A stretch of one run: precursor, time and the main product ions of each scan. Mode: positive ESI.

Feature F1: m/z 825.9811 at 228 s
m/z (Th)	Relative intensity
110.0257	0.75
268.1667	0.72
273.0764	0.70
274.0433	0.73
274.9229	0.78
285.1074	0.70
289.9490	0.83
318.9347	0.72
332.0856	0.72
337.1559	0.73
366.0986	0.95
370.1348	0.72
376.8326	0.67
380.1129	0.77
385.0523	0.67
422.8886	0.67
472.8696	0.72
491.9229	0.67
496.7993	0.68
507.8154	0.72
512.7653	0.65
513.5986	0.83
519.0339	1.00
530.9155	0.70
538.0361	0.73
554.9135	0.68
576.7311	0.67
581.9046	0.82
581.9717	0.68
607.4473	0.77
618.7217	0.85
626.1281	0.67
696.9454	0.75
821.9909	0.67
822.0224	0.98
824.4216	0.68

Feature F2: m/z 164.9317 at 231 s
m/z (Th)	Relative intensity
61.9357	0.32
79.0429	0.25
81.8877	0.34
92.9018	0.61
96.0501	0.25
98.9757	0.17
100.9958	0.34
102.9858	0.27
103.0545	0.29
103.9749	0.18
104.0601	0.21
105.0320	0.25
107.0180	0.37
110.0631	0.31
116.9967	0.23
119.0164	0.36
119.0836	0.24
120.0787	1.00
121.0812	0.34
121.1036	0.19
121.9804	0.28
123.0677	0.43
125.9789	0.21
127.0233	0.36
131.0186	0.28
131.0414	0.25
132.0219	0.24
133.0079	0.33
141.0472	0.38
148.9842	0.17
150.9810	0.21
151.0739	0.31
156.9815	0.22
162.0517	0.30
162.1024	0.06

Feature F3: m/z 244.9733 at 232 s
m/z (Th)	Relative intensity
66.8820	0.40
89.0388	0.42
95.0007	0.49
98.0186	0.42
98.9834	0.64
100.0230	0.38
100.0409	0.32
100.9936	0.39
114.9997	0.68
118.9274	0.72
120.9505	0.39
124.0402	0.32
124.9350	0.47
128.9759	0.38
132.0985	0.43
133.0039	0.46
136.0736	0.37
136.9310	1.00
142.0313	0.39
143.0093	0.48
144.0121	0.38
144.9538	0.39
149.0376	0.39
151.0044	0.46
154.9466	0.69
158.9073	0.37
159.1163	0.44
168.0535	0.42
174.9734	0.47
176.9225	0.41
179.9825	0.40
182.9261	0.39
182.9718	0.35
184.0924	0.33
192.9650	0.48
241.1569	0.38

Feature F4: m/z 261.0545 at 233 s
m/z (Th)	Relative intensity
83.9646	0.36
98.9780	0.40
100.9947	0.54
104.9892	0.34
105.0340	0.51
106.9419	0.33
110.9704	0.43
111.0416	0.37
111.0563	0.33
112.9924	0.38
116.0566	0.54
118.9178	0.35
118.9361	0.41
121.9519	0.34
123.0523	0.38
126.0213	0.38
128.9848	0.37
129.0533	0.44
130.9993	1.00
133.0291	0.41
134.9395	0.42
136.9239	0.32
146.9935	0.40
158.9558	0.38
159.0009	0.34
161.0282	0.38
164.9135	0.45
164.9323	0.62
164.9487	0.50
168.9710	0.34
175.0050	0.38
178.9197	0.35
180.9013	0.33
181.9780	0.39
195.9373	0.39
216.1240	0.34

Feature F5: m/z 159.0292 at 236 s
m/z (Th)	Relative intensity
67.8892	0.38
82.0589	0.06
93.0707	0.38
98.8909	0.39
100.9920	1.00
102.0579	0.49
102.0961	0.43
105.0668	0.42
106.9943	0.98
110.0717	0.52
110.9810	0.71
114.0520	0.33
115.0501	0.46
115.9797	0.42
116.9819	0.40
117.9755	0.41
118.9257	0.55
119.9771	0.51
121.9741	0.38
127.0807	0.49
128.9830	0.43
129.0643	0.46
129.1388	0.15
130.9551	0.41
131.0029	0.51
131.0530	0.09
134.9836	0.30
136.9312	0.22
140.9696	0.37
141.9179	0.43
142.0837	0.45
146.9962	0.35
153.0332	0.31

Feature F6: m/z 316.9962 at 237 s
m/z (Th)	Relative intensity
57.8991	0.22
75.0396	0.27
98.9838	0.21
101.0000	0.21
111.0858	0.24
114.9473	0.23
114.9690	0.41
118.9212	0.62
129.9513	0.32
131.0048	0.42
133.1143	0.21
136.0646	0.24
136.9310	1.00
142.9787	0.23
145.0724	0.22
149.0601	0.62
150.9496	0.25
154.9440	0.39
155.0124	0.21
157.0216	0.33
164.9505	0.23
167.9794	0.33
168.9794	0.26
169.0851	0.22
171.9803	0.26
180.9498	0.23
180.9819	0.22
189.0170	0.24
189.9992	0.23
190.9845	0.22
192.9128	0.28
198.9664	0.22
202.9379	0.22
210.0438	0.22
228.9867	0.31
229.2922	0.28

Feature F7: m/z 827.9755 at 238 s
m/z (Th)	Relative intensity
146.0959	0.16
171.0870	0.21
186.0783	0.15
219.2488	0.17
250.8875	0.17
466.7971	0.29
525.2954	0.20
525.7194	0.15
530.6364	0.17
534.6697	0.19
536.5109	0.18
557.4977	0.18
559.9370	0.18
562.8391	0.15
563.8018	0.17
572.8129	0.20
576.6932	0.15
581.9225	0.21
581.9587	0.17
591.4313	0.14
607.8839	0.15
645.9006	0.21
649.7266	0.15
658.8971	0.23
667.3919	0.21
693.9097	0.15
693.9695	0.21
713.9883	0.17
716.9349	0.23
744.7355	0.21
758.1332	0.15
789.1531	0.28
818.6772	0.23
823.1437	0.20
825.9649	1.00
826.0490	0.25

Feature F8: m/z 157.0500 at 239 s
m/z (Th)	Relative intensity
93.0726	0.08
100.9904	0.44
102.0880	0.47
104.9058	0.11
110.0383	0.29
110.0760	0.34
110.8575	0.16
110.9820	0.41
111.0355	0.41
112.0751	0.32
115.9561	0.23
116.9303	0.80
116.9733	0.32
116.9926	0.35
117.9128	0.38
118.9298	0.32
120.0252	0.57
123.0701	0.28
127.0907	0.45
128.9874	1.00
129.9898	0.29
134.9720	0.50
135.0922	0.41
136.0112	0.29
136.1203	0.37
136.9282	0.71
137.0265	0.34
137.9732	0.32
147.0058	0.34

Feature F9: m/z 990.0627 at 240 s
m/z (Th)	Relative intensity
171.0773	0.26
199.0960	0.15
346.0154	0.29
346.1197	0.35
384.6779	0.04
413.6899	0.24
461.0409	0.19
479.9046	0.25
498.4938	0.31
532.2267	0.32
566.7468	0.29
577.2231	0.16
622.8337	0.20
651.7045	0.37
660.2909	0.25
666.7445	0.17
680.6481	0.17
742.8914	0.24
768.1245	0.13
768.7693	0.12
768.8355	0.06
787.7234	0.26
865.4851	0.19
891.4094	0.16
916.7468	0.24
921.6118	0.24
922.0154	1.00
922.1430	0.25
922.8979	0.06
922.9523	0.20
923.0224	0.27
923.1154	0.14
924.3543	0.06
926.3444	0.07
928.4637	0.11
930.5006	0.17

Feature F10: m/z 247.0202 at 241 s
m/z (Th)	Relative intensity
98.9849	0.39
100.0052	0.41
108.8774	0.32
111.0962	0.39
118.0337	0.31
125.1012	0.34
128.9839	0.87
133.0035	0.32
133.0568	0.32
134.9465	0.37
135.0013	0.77
136.0877	0.31
136.9304	1.00
138.0432	0.36
146.0251	0.34
150.9717	0.34
153.9942	0.38
154.9429	0.63
157.0478	0.38
159.0327	0.58
162.0241	0.31
164.9616	0.31
170.0482	0.30
170.9673	0.38
180.9764	0.30
184.9867	0.54
188.9508	0.36
192.9762	0.48
194.9701	0.34
203.0481	0.56
209.9802	0.38
221.0809	0.34
226.9967	0.38
228.9850	0.35
230.9388	0.32
245.1351	0.31

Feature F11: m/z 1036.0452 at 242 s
m/z (Th)	Relative intensity
112.0813	0.55
114.0632	0.51
115.0397	0.47
116.0712	1.00
116.1167	0.45
117.0700	0.37
123.8788	0.15
275.1769	0.10
333.0901	0.36
399.1633	0.57
495.8647	0.06
559.6874	0.29
590.3059	0.24
669.8287	0.33
684.6382	0.27
750.5092	0.19
781.8079	0.05
782.4474	0.05
783.4767	0.05
783.9332	0.05
794.1152	0.49
817.5849	0.16
823.9651	0.23
838.0831	0.06
868.5356	0.27
922.0092	0.82
922.1851	0.35
922.9755	0.37
923.0214	0.48
925.3522	0.08
930.3673	0.36
942.3416	0.43
943.9642	0.57
943.9741	0.25
943.9976	0.18
944.9846	0.25

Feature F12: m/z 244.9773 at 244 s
m/z (Th)	Relative intensity
94.9969	0.41
100.1265	0.68
110.1071	0.52
112.0014	0.44
113.9988	0.59
114.9961	0.41
115.0244	0.44
116.0053	0.43
118.9180	0.75
121.0403	0.50
123.9695	0.33
126.0393	0.65
128.0204	0.59
130.0532	0.41
132.9559	0.36
133.9713	0.40
134.9604	0.42
135.0043	1.00
136.9323	0.72
138.9621	0.72
140.9411	0.54
142.9463	0.51
150.9910	0.47
151.1498	0.52
154.0458	0.35
155.0296	0.44
156.9692	0.39
158.9434	0.44
160.9376	0.56
164.9810	0.39
167.8745	0.36
168.0575	0.38
176.9903	0.51
177.9770	0.38
186.8901	0.48
188.9290	0.53

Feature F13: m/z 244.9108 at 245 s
m/z (Th)	Relative intensity
94.9619	0.45
98.9878	0.61
100.9919	0.45
104.0318	0.51
106.0288	0.50
107.0941	0.59
118.9203	0.85
118.9644	0.37
120.0469	0.62
121.0686	0.50
122.9597	0.50
130.8912	0.40
132.0814	0.49
132.9673	0.40
133.0037	0.41
135.0020	0.45
135.9995	0.45
136.9329	1.00
137.0566	0.60
141.0284	0.49
144.0910	0.41
146.9983	0.37
154.9379	0.43
154.9750	0.47
156.9417	0.50
158.9558	0.54
159.0862	0.42
162.9770	0.39
170.9360	0.45
174.9656	0.50
176.9385	0.47
176.9755	0.42
186.0235	0.39
186.1269	0.43
192.9319	0.46
202.9461	0.59

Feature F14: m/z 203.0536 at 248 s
m/z (Th)	Relative intensity
106.9501	0.46
107.9683	0.42
110.9766	0.38
113.0030	0.39
115.0032	0.38
115.0349	0.39
115.9602	0.18
116.0673	0.43
116.9365	0.34
117.0118	0.40
117.0742	0.36
117.9515	0.46
118.0724	0.35
118.9239	0.48
120.0098	0.52
120.9723	0.42
122.0244	0.38
122.9398	0.36
122.9575	0.55
123.0060	0.22
128.9884	1.00
129.0233	0.44
135.0203	0.42
138.9605	0.48
140.9544	0.42
140.9755	0.31
145.0089	0.41
147.0152	0.32
156.9690	0.46
157.9592	0.41
168.0931	0.39
168.8832	0.40
181.9458	0.31

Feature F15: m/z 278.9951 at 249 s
m/z (Th)	Relative intensity
95.1093	0.46
98.9758	0.36
100.9580	0.39
109.0642	0.32
112.9905	1.00
115.9539	0.41
116.0417	0.33
121.1037	0.41
128.0406	0.43
128.9820	0.50
130.8868	0.38
131.0009	0.80
133.0270	0.36
134.9466	0.35
135.9555	0.34
136.9340	0.39
140.9624	0.33
149.0196	0.50
150.0956	0.33
157.0140	0.33
157.0714	0.36
162.0190	0.40
163.9610	0.32
164.9785	0.48
165.9197	0.32
176.8963	0.46
177.9266	0.38
185.9050	0.40
185.9291	0.31
190.9514	0.43
200.0757	0.37
200.9284	0.40
202.9916	0.32
203.9617	0.33
216.1360	0.32
220.9272	0.34

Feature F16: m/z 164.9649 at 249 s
m/z (Th)	Relative intensity
88.9545	0.62
91.0521	0.49
98.0384	0.42
99.9794	0.29
103.0552	1.00
105.0382	0.41
107.0078	0.41
120.0809	0.59
121.0753	0.52
124.0758	0.46
133.1096	0.10

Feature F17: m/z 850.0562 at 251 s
m/z (Th)	Relative intensity
142.9454	0.16
166.0607	0.18
172.0455	0.12
241.2746	0.15
413.1888	0.21
445.7362	0.12
477.8772	0.15
484.7259	0.15
504.7287	0.14
522.7686	0.12
524.9446	0.12
525.9337	0.13
544.2579	0.16
554.7316	0.17
562.1412	0.14
563.8303	0.18
570.8539	0.14
574.7801	0.12
574.8659	0.14
584.7048	0.17
596.5148	0.16
618.7617	0.19
621.8024	0.12
626.7059	0.12
629.8159	0.16
635.9737	0.23
642.8318	0.19
651.9232	0.15
666.7192	0.13
675.9825	0.16
686.8828	0.22
690.2011	0.13
808.0021	1.00
808.9972	0.15
810.0070	0.12
850.0648	0.19

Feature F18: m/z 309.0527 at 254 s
m/z (Th)	Relative intensity
58.0822	0.11
70.8987	0.11
88.0565	0.11
92.0967	0.10
100.0429	0.11
100.9910	0.30
112.9892	0.18
121.0293	0.10
128.9853	0.42
131.0015	1.00
132.9558	0.27
134.0333	0.12
140.0054	0.10
141.9342	0.10
141.9638	0.12
146.9236	0.10
146.9982	0.17
147.9304	0.10
149.9859	0.10
155.0022	0.11
164.9604	0.23
165.9196	0.12
167.9930	0.10
171.1232	0.10
173.0116	0.18
174.9998	0.11
179.0475	0.11
185.9406	0.10
191.9802	0.11
198.9316	0.13
200.9230	0.10
212.9612	0.10
218.9299	0.10
221.0260	0.16
234.9538	0.13
242.9575	0.11

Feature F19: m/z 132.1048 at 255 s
m/z (Th)	Relative intensity
52.0164	0.85
88.9545	0.76
92.9019	0.75
98.9818	0.82
110.9495	1.00
110.9777	0.64
116.9347	0.71
117.9343	0.65
118.9196	0.73
118.9449	0.64
119.0382	0.87
121.0950	0.87

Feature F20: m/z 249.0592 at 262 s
m/z (Th)	Relative intensity
51.9490	0.28
110.9788	0.25
128.0175	0.22
128.9896	0.25
129.9922	0.41
130.9999	0.35
132.1089	0.23
133.9597	0.24
136.9219	0.43
146.0259	0.32
148.0079	0.22
148.9334	0.27
149.0026	0.23
154.9441	0.34
156.9716	0.22
162.0291	0.22
162.9492	0.25
169.0229	0.23
169.9704	0.24
170.9819	0.27
172.9698	0.22
172.9908	0.22
173.9965	0.30
175.9323	0.23
186.9363	0.22
199.9716	0.24
200.9463	0.30
201.9447	0.27
203.0468	1.00
204.9669	0.33
207.9881	0.22
214.0305	0.22
216.9303	0.38
218.0079	0.27
228.9711	0.38
234.9550	0.34

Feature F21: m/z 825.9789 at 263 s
m/z (Th)	Relative intensity
104.9994	0.16
107.9891	0.08
120.0621	0.12
154.0531	0.09
157.0439	0.10
175.0103	0.09
192.1787	0.11
215.8728	0.13
274.0926	0.09
324.3585	0.08
358.8565	0.10
382.9247	0.10
402.0923	0.09
410.1102	0.13
491.8168	0.08
492.7565	0.09
505.4208	0.08
509.9369	0.10
522.4459	0.13
523.1734	0.12
557.7225	0.11
562.7112	0.09
563.8249	0.11
581.9415	0.18
582.6769	0.09
583.9351	0.09
584.9350	0.13
606.6827	0.12
610.6760	0.10
629.2115	0.08
644.7281	0.09
678.7418	0.10
693.9243	0.10
695.9413	0.09
715.9868	0.11
825.9689	1.00

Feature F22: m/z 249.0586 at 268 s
m/z (Th)	Relative intensity
98.9599	0.40
109.9922	0.42
112.0201	0.49
113.1129	0.53
115.0392	0.38
120.9527	0.38
124.0446	0.39
126.9605	0.45
131.0063	0.46
131.0800	0.39
134.9427	0.44
135.9576	0.40
136.9245	1.00
136.9564	0.48
138.9590	0.52
142.9308	0.39
146.0318	0.78
146.9741	0.44
149.9570	0.39
154.0480	0.41
154.9452	0.48
155.0046	0.49
155.0764	0.43
155.9120	0.44
164.9450	0.43
177.9183	0.42
178.9225	0.43
180.9105	0.41
184.9348	0.42
194.9061	0.47
198.9229	0.86
201.9332	0.91
204.9878	0.43
214.9067	0.63
216.9351	0.87
240.8820	0.50

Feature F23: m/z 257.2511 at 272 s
m/z (Th)	Relative intensity
95.0842	0.39
98.9848	0.46
104.9567	0.54
111.9488	0.42
113.0751	0.46
123.9496	0.43
131.0016	0.74
135.0644	0.45
136.9544	0.46
146.9696	0.45
148.0201	0.46
151.9258	0.54
152.9279	0.39
155.9197	0.39
156.9785	0.48
161.0251	0.64
163.9050	0.55
164.9816	0.61
167.9210	0.64
172.9072	0.42
174.9364	0.46
176.8961	0.45
177.8656	0.39
177.9167	0.88
181.9139	1.00
184.9733	0.58
191.9446	0.58
193.9554	0.46
194.9080	0.48
198.9243	0.59
198.9467	0.71
207.0545	0.49
213.9259	0.46
216.9454	0.54
217.9328	0.45
218.9397	0.56

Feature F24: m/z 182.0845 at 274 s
m/z (Th)	Relative intensity
55.0437	0.25
87.9596	0.19
88.9545	0.50
89.9531	0.26
96.9697	0.25
97.9673	1.00
98.9695	0.25
99.9555	0.28
99.9616	0.26
100.9493	0.24
100.9740	0.23
106.9647	0.27
107.0058	0.20
112.0351	0.23
112.9673	0.20
115.8748	0.25
115.9688	0.30
116.9278	0.17
118.9266	0.40
118.9645	0.24
120.9532	0.23
122.9731	0.20
126.9406	0.20
126.9705	0.43
133.9782	0.23
134.9472	0.24
135.9464	0.20
136.0796	0.28
136.9268	0.27
136.9474	0.32
136.9730	0.19
138.9668	0.42
141.9611	0.25
145.9589	0.32
148.9505	0.28
156.9657	0.20

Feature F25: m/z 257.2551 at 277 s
m/z (Th)	Relative intensity
91.0560	0.49
93.9571	0.49
101.0080	0.52
102.0237	0.55
104.9792	0.58
112.0288	0.62
116.0247	0.54
118.9168	0.52
122.9665	0.59
126.9719	0.63
130.9993	1.00
135.0575	0.51
138.9371	0.62
138.9606	0.89
140.9554	0.55
152.0116	0.49
156.0017	0.65
162.9239	0.91
163.9051	0.60
165.9812	0.57
168.9307	0.60
168.9739	0.51
169.0411	0.53
177.9293	0.53
178.9318	0.56
181.9810	0.49
182.9130	0.62
183.9066	0.67
194.9127	0.96
195.9126	0.53
197.0833	0.57
198.9280	0.82
200.0477	0.54
216.9382	0.54
218.9376	0.62
220.9290	0.56

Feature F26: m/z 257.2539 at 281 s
m/z (Th)	Relative intensity
62.9617	0.50
76.9669	0.42
91.0537	0.42
98.9706	0.46
100.9936	0.52
101.0116	0.43
110.0754	0.58
115.0347	0.41
115.9407	0.47
116.9341	0.94
120.9496	0.49
122.0021	0.56
129.0050	0.39
130.9607	0.54
130.9991	1.00
132.8981	0.40
133.0311	0.39
134.9399	0.46
138.9632	0.97
141.1815	0.42
164.9294	0.41
167.9238	0.55
173.9304	0.42
177.0253	0.51
177.9047	0.44
178.9326	0.55
179.0683	0.50
183.9131	0.54
185.9311	0.53
196.9026	0.41
200.9297	0.44
200.9366	0.45
204.9561	0.41
216.9381	0.63
218.9418	0.41
234.9471	0.42

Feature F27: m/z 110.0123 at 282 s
m/z (Th)	Relative intensity
45.9944	0.13
51.4099	0.26
92.9994	1.00

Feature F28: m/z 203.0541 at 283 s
m/z (Th)	Relative intensity
75.0669	0.50
87.9407	0.52
99.9334	0.46
100.9527	0.34
101.0136	0.37
102.9675	0.37
103.9667	0.41
106.9870	0.46
109.0868	0.37
110.0150	0.51
110.9758	0.75
115.0339	0.55
116.9292	0.47
118.9241	0.45
120.9511	0.62
122.9198	0.36
122.9485	0.55
122.9705	0.36
126.9895	0.51
128.9497	0.41
129.9690	0.40
138.9636	1.00
139.9557	0.41
140.9560	0.37
142.0172	0.41
143.9332	0.35
148.9476	0.39
149.0034	0.45
150.9417	0.35
158.9690	0.55
164.9713	0.64
165.9679	0.45
176.9869	0.36
178.9407	0.35
183.9142	0.52
195.9092	0.41

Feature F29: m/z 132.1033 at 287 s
m/z (Th)	Relative intensity
97.9519	0.13
106.9665	0.14
115.9645	0.11
116.9309	1.00
117.9321	0.13
118.9209	0.16
120.9374	0.12

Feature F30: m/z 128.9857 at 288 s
m/z (Th)	Relative intensity
81.0872	0.05
93.0609	0.16
97.9556	0.25
97.9871	0.13
98.9797	0.05
98.9975	0.23
103.0484	0.14
104.9953	0.34
106.9643	0.31
110.0256	0.23
110.9749	0.22
112.9896	0.36
115.9688	0.31
116.9290	1.00
118.9296	0.14
119.8869	0.17
124.9676	0.23
126.1552	0.28
127.0412	0.17
127.0703	0.15

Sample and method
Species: Homo sapiens
Acquired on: maXis
Preparation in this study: Sputum collected in liquid nitrogen dewar; extracted with ethyl acetate and methanol; 1 hour HPLC run on maXis QTOF.
Sample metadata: method: maXis, HPLC 1 hour; clinical group: cystic fibrosis; material: sputum
Dataset: HPLC CF Sputa Ex v St May 2014 maxis
MassIVE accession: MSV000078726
